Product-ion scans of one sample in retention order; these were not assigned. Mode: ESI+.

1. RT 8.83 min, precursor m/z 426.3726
105.0699 3%
107.0857 3%
109.1014 6%
111.1170 5%
121.1011 6%
133.1009 6%
145.1007 8%
147.1167 10%
159.1167 39%
161.1321 10%
166.1224 3%
173.1322 9%
176.1432 5%
185.1326 5%
187.1475 5%
199.1477 5%
201.1634 3%
213.1634 7%
218.1540 11%
219.2105 6%
227.1791 5%
241.1948 6%
255.2099 9%
257.2263 2%
367.3354 92%
384.3620 71%
385.3455 9%
426.3722 100%

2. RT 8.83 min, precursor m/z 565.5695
262.2533 2%
281.2945 22%
282.2787 100%
299.3050 13%
309.3261 21%
310.3098 98%
327.3377 13%

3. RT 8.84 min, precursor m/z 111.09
102.9567 1%
111.0919 100%

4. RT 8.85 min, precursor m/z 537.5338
281.2948 24%
282.2787 100%
299.0614 2%
299.3051 14%

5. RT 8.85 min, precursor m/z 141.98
100.0509 67%
100.0872 18%
100.9571 11%
101.0713 4%
111.0920 3%
112.0873 4%
113.9639 18%
118.9675 100%
124.0868 3%
125.1072 9%
131.9744 3%
141.9834 4%

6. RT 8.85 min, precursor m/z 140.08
111.0920 2%
116.9720 100%
122.0714 24%
123.0553 4%
123.0916 9%
140.0817 41%

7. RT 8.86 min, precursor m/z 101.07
101.0349 66%
101.0713 100%
101.0792 18%
101.1076 46%

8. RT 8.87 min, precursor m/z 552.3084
142.9384 100%
264.2681 12%
266.2838 2%
278.2834 18%
296.2933 3%

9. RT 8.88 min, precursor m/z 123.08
111.6170 3%
123.0796 100%

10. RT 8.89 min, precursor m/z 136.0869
107.0604 1%
109.0108 2%
109.0763 27%
119.0601 8%
121.0638 1%
121.0886 1%
136.0867 100%

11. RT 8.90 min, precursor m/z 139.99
116.9720 100%
122.0714 23%
123.0552 3%
123.0917 10%
139.9878 3%

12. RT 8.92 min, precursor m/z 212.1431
120.0809 32%
132.1590 3%
181.1008 32%
212.1431 100%

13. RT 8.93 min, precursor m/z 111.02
102.9565 100%

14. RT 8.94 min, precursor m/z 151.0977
105.0702 2%
107.0608 2%
107.0857 10%
109.0647 2%
109.0761 8%
109.1014 2%
110.0715 50%
111.0793 71%
124.0870 13%
133.1009 2%
134.0712 12%
151.0976 100%

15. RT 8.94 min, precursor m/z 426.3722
105.0703 5%
107.0856 4%
109.1015 7%
121.1013 4%
123.1167 4%
131.0854 4%
133.1010 5%
138.0915 4%
145.1010 9%
147.1166 10%
149.1324 5%
159.1166 43%
161.1324 13%
166.1224 4%
173.1323 10%
175.1482 4%
199.1478 6%
201.1632 4%
213.1632 6%
218.1537 9%
219.2103 5%
227.1797 6%
241.1948 7%
255.2101 11%
367.3354 85%
384.3618 75%
385.3455 11%
426.3723 100%

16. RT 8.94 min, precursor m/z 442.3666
107.0494 12%
109.1010 4%
121.1014 3%
131.0854 3%
135.1165 3%
145.1009 3%
147.1163 3%
157.1010 32%
159.1166 5%
164.1065 5%
211.1477 3%
216.1374 9%
222.2223 2%
225.1652 3%
229.0859 3%
237.2778 2%
239.1788 3%
251.2204 2%
253.1949 4%
271.2386 3%
278.2155 3%
365.3198 50%
382.3462 22%
383.3301 48%
400.3563 31%
415.2126 3%
424.3565 31%
442.3669 100%

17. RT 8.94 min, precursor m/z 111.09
110.0715 4%
111.0446 1%
111.0677 2%
111.0918 100%

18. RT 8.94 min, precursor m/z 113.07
111.0629 3%
113.0713 100%

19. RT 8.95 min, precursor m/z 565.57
281.2944 18%
282.2785 100%
299.3047 13%
309.3259 23%
310.3097 98%
327.3367 11%

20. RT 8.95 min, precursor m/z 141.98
100.0509 82%
100.0872 15%
100.9571 10%
101.0711 5%
111.0920 4%
112.0871 4%
113.9638 20%
118.9675 100%
124.0867 3%
125.1075 11%
141.9837 4%

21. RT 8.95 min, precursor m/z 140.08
111.0918 2%
116.9720 100%
122.0714 23%
123.0553 3%
123.0916 8%
140.0817 34%

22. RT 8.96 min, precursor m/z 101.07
101.0349 60%
101.0713 100%
101.0793 18%
101.1077 45%

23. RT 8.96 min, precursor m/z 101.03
101.0348 57%
101.0712 100%
101.0793 18%
101.1076 40%

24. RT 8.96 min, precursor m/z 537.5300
281.2947 24%
282.2787 100%
299.3052 13%

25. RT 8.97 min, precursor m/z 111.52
100.9571 100%

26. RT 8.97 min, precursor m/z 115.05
115.0502 69%
115.0757 28%
115.0870 38%
115.0949 100%
115.1232 19%

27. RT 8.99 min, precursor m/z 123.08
123.0666 18%
123.0794 100%
123.0917 73%
123.1165 9%

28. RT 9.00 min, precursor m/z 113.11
113.0238 1%
113.0602 14%
113.0713 51%
113.0837 9%
113.0904 63%
113.1075 100%

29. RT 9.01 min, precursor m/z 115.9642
115.9645 20%
116.0542 5%
116.0714 7%
116.1074 29%
116.1435 100%

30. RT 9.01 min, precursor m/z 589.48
247.8278 5%
311.2566 7%
313.2714 6%
331.2531 5%
589.4780 100%

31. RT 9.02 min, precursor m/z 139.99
111.0916 4%
116.9720 100%
122.0714 30%
123.0553 3%
123.0918 11%
139.9876 3%

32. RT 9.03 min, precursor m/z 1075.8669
153.0035 4%
164.7990 3%
171.0141 27%
197.0117 19%
198.9915 8%
213.0056 35%
214.9857 37%
229.0009 100%
230.9808 6%
232.9948 14%
239.1130 6%
240.9835 5%
247.0117 25%
254.9625 14%
254.9993 7%
256.9760 4%
267.0901 18%
281.1044 29%
283.0838 16%
297.1007 17%
299.0787 6%
325.0768 19%
339.0928 5%
433.2973 7%
601.4851 50%
618.3029 4%
769.6707 22%
850.7562 5%

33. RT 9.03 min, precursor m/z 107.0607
102.8949 6%
105.0701 68%
107.0607 100%

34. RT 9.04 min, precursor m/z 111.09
110.0715 4%
111.0442 1%
111.0560 1%
111.0676 2%
111.0918 100%

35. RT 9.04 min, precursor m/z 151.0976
105.0699 2%
107.0857 13%
109.0648 3%
109.0762 8%
109.1014 2%
110.0715 48%
111.0793 71%
123.0802 2%
124.0870 14%
133.1011 2%
134.0712 11%
151.0977 100%

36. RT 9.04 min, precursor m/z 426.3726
105.0701 5%
107.0859 6%
109.1014 7%
121.1012 5%
131.0855 4%
133.1012 4%
135.1167 4%
138.0910 4%
145.1008 10%
147.1165 9%
149.1320 5%
159.1165 38%
161.1321 10%
166.1225 5%
173.1327 8%
175.1479 4%
176.1436 4%
187.1474 5%
199.1483 6%
213.1637 7%
218.1534 9%
219.2111 4%
241.1948 5%
255.2105 7%
367.3352 78%
384.3618 73%
385.3465 8%
426.3722 100%

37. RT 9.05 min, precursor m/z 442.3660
107.0492 9%
109.9030 2%
111.1176 2%
119.0860 3%
157.1010 29%
159.1167 8%
164.1063 11%
171.1166 3%
173.1324 3%
197.0627 3%
197.1322 3%
199.1477 4%
211.1478 2%
216.1382 5%
225.1629 2%
253.1940 3%
299.2745 2%
318.7223 2%
355.3345 3%
365.3194 49%
382.3452 21%
383.3299 48%
400.3584 21%
406.0885 3%
424.3565 30%
442.3671 100%

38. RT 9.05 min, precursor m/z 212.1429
120.0809 30%
129.0248 2%
169.0655 2%
181.1010 27%
197.1333 2%
212.1430 100%

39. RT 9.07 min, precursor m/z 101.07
101.0349 73%
101.0713 100%
101.0792 22%
101.1077 44%

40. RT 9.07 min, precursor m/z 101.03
101.0348 69%
101.0713 100%
101.0793 17%
101.1077 40%

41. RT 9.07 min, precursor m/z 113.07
113.0600 10%
113.0712 58%
113.0837 18%
113.0905 92%
113.1074 100%

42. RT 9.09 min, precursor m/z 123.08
111.0754 2%
123.0794 100%

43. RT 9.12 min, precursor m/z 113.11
113.0600 10%
113.0712 52%
113.0837 12%
113.0904 78%
113.1074 100%

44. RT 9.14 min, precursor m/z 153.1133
101.0114 4%
107.0856 2%
109.0764 3%
109.1014 2%
110.0715 12%
111.0798 7%
111.0918 20%
112.0357 3%
112.0871 100%
117.9598 7%
126.1024 2%
135.1168 2%
135.9699 4%
136.0867 28%
153.1133 55%

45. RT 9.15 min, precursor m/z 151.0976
105.0699 2%
107.0606 2%
107.0858 11%
109.0647 3%
109.0762 9%
109.1014 3%
110.0715 50%
111.0793 74%
123.1168 2%
124.0870 15%
133.1009 2%
134.0711 11%
151.0977 100%

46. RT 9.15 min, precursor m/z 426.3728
105.0700 6%
109.1014 7%
119.0858 3%
133.1011 7%
135.1167 4%
145.1009 8%
147.1164 13%
149.1320 7%
150.0912 3%
159.1167 40%
161.1324 11%
166.1223 2%
173.1317 13%
175.1479 3%
185.1318 3%
187.1470 7%
199.1469 3%
213.1626 2%
218.1532 9%
227.1787 3%
241.1948 7%
245.2263 3%
255.2105 12%
259.2416 3%
367.3355 89%
384.3617 71%
385.3454 10%
426.3723 100%

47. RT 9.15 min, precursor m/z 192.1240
107.0603 5%
109.0762 24%
110.0714 34%
111.0792 14%
112.0872 20%
122.0712 4%
124.0870 6%
133.0760 4%
134.0711 6%
138.1024 3%
148.0869 3%
149.0823 10%
150.1022 27%
151.0976 55%
152.1055 14%
165.1129 4%
175.0975 28%
192.1239 100%

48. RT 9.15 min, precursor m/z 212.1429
120.0809 31%
128.1059 2%
149.1883 3%
181.1008 33%
197.1323 4%
212.1432 100%

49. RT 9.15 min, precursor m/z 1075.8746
171.0133 30%
197.0115 17%
198.9903 13%
213.0059 25%
214.9857 31%
229.0011 100%
232.9955 17%
239.1128 5%
240.9820 5%
247.0118 19%
254.9618 16%
254.9975 6%
267.0903 13%
268.9784 4%
281.1046 17%
283.0852 6%
297.0995 4%
299.0796 4%
317.0911 4%
325.0775 15%
391.3060 5%
409.1700 4%
433.2987 5%
435.2756 12%
493.2603 4%
601.4839 43%
769.6726 22%
920.1825 4%

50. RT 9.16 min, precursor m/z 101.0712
101.0349 65%
101.0713 100%
101.0793 18%
101.1076 39%

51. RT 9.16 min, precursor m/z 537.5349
281.2946 21%
282.2787 100%
299.3051 13%

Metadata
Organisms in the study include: Homo sapiens, Felis catus
MS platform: qExactive
This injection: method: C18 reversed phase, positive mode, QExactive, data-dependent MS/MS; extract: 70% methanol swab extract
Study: Fermentation Festival Samples GNPS
